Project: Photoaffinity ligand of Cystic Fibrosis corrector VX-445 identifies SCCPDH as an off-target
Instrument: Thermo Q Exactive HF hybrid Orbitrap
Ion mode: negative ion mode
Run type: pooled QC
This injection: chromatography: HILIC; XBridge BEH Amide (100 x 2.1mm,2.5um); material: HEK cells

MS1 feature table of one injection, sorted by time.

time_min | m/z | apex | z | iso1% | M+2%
2.77 | 187.049 | 2.6e4 | - | - | -
2.77 | 521.006 | 1.7e4 | - | - | -
2.77 | 89.040 | 7.0e4 | - | - | -
2.77 | 398.990 | 2.3e4 | - | - | -
2.77 | 523.022 | 1.8e4 | - | - | -
2.77 | 346.989 | 1.8e4 | - | - | -
2.77 | 385.031 | 2.0e4 | - | - | -
2.77 | 567.029 | 1.9e4 | - | - | -
2.77 | 303.027 | 1.8e4 | - | - | -
2.77 | 305.003 | 3.3e4 | - | - | -
2.77 | 413.025 | 3.0e4 | - | - | -
2.77 | 503.015 | 2.5e4 | - | - | -
2.77 | 281.005 | 2.3e4 | - | - | -
2.77 | 409.013 | 2.1e4 | - | - | -
2.77 | 487.003 | 1.8e4 | - | - | -
2.77 | 199.002 | 1.7e4 | - | - | -
2.78 | 863.567 | 3.8e4 | 1 | 56 | -
2.78 | 440.999 | 3.4e4 | - | - | -
2.78 | 392.998 | 2.7e4 | - | - | -
2.78 | 527.016 | 2.1e4 | - | - | -
2.78 | 429.037 | 2.1e4 | - | - | -
2.78 | 583.041 | 1.8e4 | - | - | -
2.78 | 457.031 | 1.8e4 | - | - | -
2.78 | 292.987 | 1.8e4 | - | - | -
2.78 | 480.994 | 1.7e4 | - | - | -
2.78 | 349.030 | 1.6e4 | - | - | -
2.78 | 295.001 | 2.7e4 | - | - | -
2.78 | 241.974 | 2.4e4 | - | - | -
2.78 | 433.030 | 1.9e4 | - | - | -
2.78 | 187.049 | 1.8e4 | - | - | -
2.78 | 553.013 | 1.8e4 | - | - | -
2.78 | 499.040 | 1.7e4 | - | - | -
2.79 | 229.009 | 2.0e4 | - | - | -
2.79 | 432.994 | 2.5e4 | - | - | -
2.79 | 517.012 | 2.0e4 | - | - | -
2.79 | 343.021 | 1.9e4 | - | - | -
2.79 | 413.044 | 1.7e4 | - | - | -
2.79 | 478.997 | 1.6e4 | - | - | -
2.80 | 336.993 | 4.0e4 | - | - | -
2.80 | 397.012 | 3.5e4 | - | - | -
2.80 | 374.990 | 2.8e4 | - | - | -
2.80 | 397.030 | 2.6e4 | - | - | -
2.80 | 461.006 | 2.4e4 | - | - | -
2.80 | 248.999 | 1.8e4 | - | - | -
2.80 | 490.996 | 1.8e4 | - | - | -
2.80 | 433.048 | 1.7e4 | - | - | -
2.80 | 549.018 | 1.7e4 | - | - | -
2.80 | 130.050 | 1.6e5 | - | - | -
2.80 | 311.014 | 2.1e4 | - | - | -
2.81 | 324.993 | 3.5e4 | - | - | -
2.81 | 445.012 | 2.8e4 | - | - | -
2.81 | 836.539 | 2.6e4 | - | - | -
2.81 | 173.962 | 2.1e4 | - | - | -
2.81 | 489.019 | 1.7e4 | - | - | -
2.82 | 288.993 | 2.4e4 | - | - | -
2.82 | 477.038 | 1.8e4 | - | - | -
2.82 | 407.015 | 2.3e4 | - | - | -
2.82 | 561.019 | 1.9e4 | - | - | -
2.82 | 88.040 | 5.7e4 | - | - | -
2.82 | 561.038 | 2.0e4 | - | - | -
2.83 | 141.867 | 2.9e4 | - | - | -
2.83 | 346.997 | 1.9e4 | - | - | -
2.83 | 527.035 | 1.9e4 | - | - | -
2.83 | 89.009 | 5.4e4 | - | - | -
2.84 | 89.021 | 1.1e5 | - | - | -
2.84 | 242.065 | 2.7e4 | - | - | -
2.84 | 579.029 | 2.4e4 | - | - | -
2.84 | 327.004 | 2.0e4 | - | - | -
2.84 | 117.928 | 1.8e4 | - | - | -
2.84 | 239.015 | 1.9e4 | - | - | -
2.84 | 185.962 | 2.6e4 | - | - | -
2.85 | 164.836 | 7.3e4 | - | - | -
2.85 | 421.012 | 3.7e4 | - | - | -
2.85 | 210.999 | 1.9e4 | - | - | -
2.85 | 314.990 | 1.7e4 | - | - | -
2.86 | 89.009 | 4.1e4 | - | - | -
2.86 | 186.922 | 2.6e4 | - | - | -
2.86 | 439.020 | 2.5e4 | - | - | -
2.86 | 214.897 | 2.4e4 | - | - | -
2.86 | 232.932 | 2.0e4 | - | - | -
2.87 | 140.986 | 3.2e4 | - | - | -
2.88 | 216.894 | 1.8e4 | - | - | -
2.88 | 248.999 | 1.8e4 | - | - | -
2.88 | 619.022 | 1.6e4 | - | - | -
2.88 | 483.046 | 1.8e4 | - | - | -
2.88 | 321.018 | 3.3e4 | - | - | -
2.88 | 521.025 | 1.7e4 | - | - | -
2.89 | 178.920 | 8.8e4 | - | - | -
2.89 | 545.026 | 1.8e4 | - | - | -
2.89 | 531.009 | 1.8e4 | - | - | -
2.89 | 234.983 | 1.9e4 | - | - | -
2.90 | 267.010 | 1.8e4 | - | - | -
2.90 | 188.061 | 3.3e4 | - | - | -
2.90 | 565.012 | 2.0e4 | - | - | -
2.90 | 188.920 | 1.8e4 | - | - | -
2.90 | 185.003 | 1.7e4 | - | - | -
2.90 | 563.016 | 1.7e4 | - | - | -
2.91 | 189.057 | 1.2e5 | - | - | -
2.91 | 254.990 | 2.5e4 | - | - | -
2.91 | 173.003 | 1.7e4 | - | - | -
